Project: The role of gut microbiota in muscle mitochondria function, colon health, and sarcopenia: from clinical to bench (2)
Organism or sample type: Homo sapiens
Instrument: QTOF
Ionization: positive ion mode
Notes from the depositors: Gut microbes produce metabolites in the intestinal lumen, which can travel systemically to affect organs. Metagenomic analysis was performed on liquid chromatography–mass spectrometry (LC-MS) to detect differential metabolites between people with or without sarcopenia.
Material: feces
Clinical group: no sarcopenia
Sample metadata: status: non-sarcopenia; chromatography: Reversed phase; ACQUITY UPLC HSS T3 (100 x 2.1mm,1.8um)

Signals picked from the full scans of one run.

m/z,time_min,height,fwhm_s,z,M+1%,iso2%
158.963,0.17,3.1e2,5,-,-,-
959.960,0.41,2.8e2,19,-,-,-
959.959,0.52,3.2e2,10,-,-,-
130.159,0.55,3.0e2,9,-,-,-
925.013,0.56,2.3e2,5,-,-,-
327.904,0.68,1.3e3,2,-,-,-
191.076,0.68,1.1e3,1,-,-,-
114.893,0.68,4.6e2,2,-,-,-
207.050,0.69,1.3e3,3,-,-,-
112.896,0.69,9.9e2,2,-,-,-
540.934,0.69,9.3e2,4,-,-,-
442.958,0.69,8.2e2,4,-,-,-
285.893,0.69,7.0e2,3,-,-,-
279.953,0.69,5.5e2,4,-,-,-
622.936,0.69,3.9e2,3,-,-,-
546.954,0.70,1.3e3,2,-,-,-
448.978,0.70,8.9e2,2,-,-,-
458.931,0.70,7.6e2,4,-,-,-
280.949,0.70,7.3e2,4,-,-,-
319.893,0.70,6.2e2,2,-,-,-
638.911,0.70,5.0e2,2,-,-,-
286.971,0.70,4.8e2,2,-,-,-
237.891,0.70,4.4e2,3,-,-,-
628.957,0.70,4.4e2,2,-,-,-
384.947,0.70,4.2e2,2,-,-,-
720.912,0.70,4.0e2,2,-,-,-
542.931,0.70,3.8e2,2,-,-,-
676.877,0.71,1.1e3,2,-,-,-
644.929,0.71,9.9e2,2,-,-,-
220.942,0.71,8.5e2,3,-,-,-
580.900,0.71,8.5e2,2,-,-,-
498.898,0.71,8.2e2,2,-,-,-
742.906,0.71,6.9e2,2,-,-,-
482.923,0.71,6.9e2,2,-,-,-
758.881,0.71,6.4e2,2,-,-,-
564.926,0.71,6.1e2,2,-,-,-
387.030,0.71,6.0e2,3,-,-,-
416.895,0.71,5.9e2,2,-,-,-
305.027,0.71,3.5e2,2,-,-,-
236.916,0.71,8.0e2,2,-,-,-
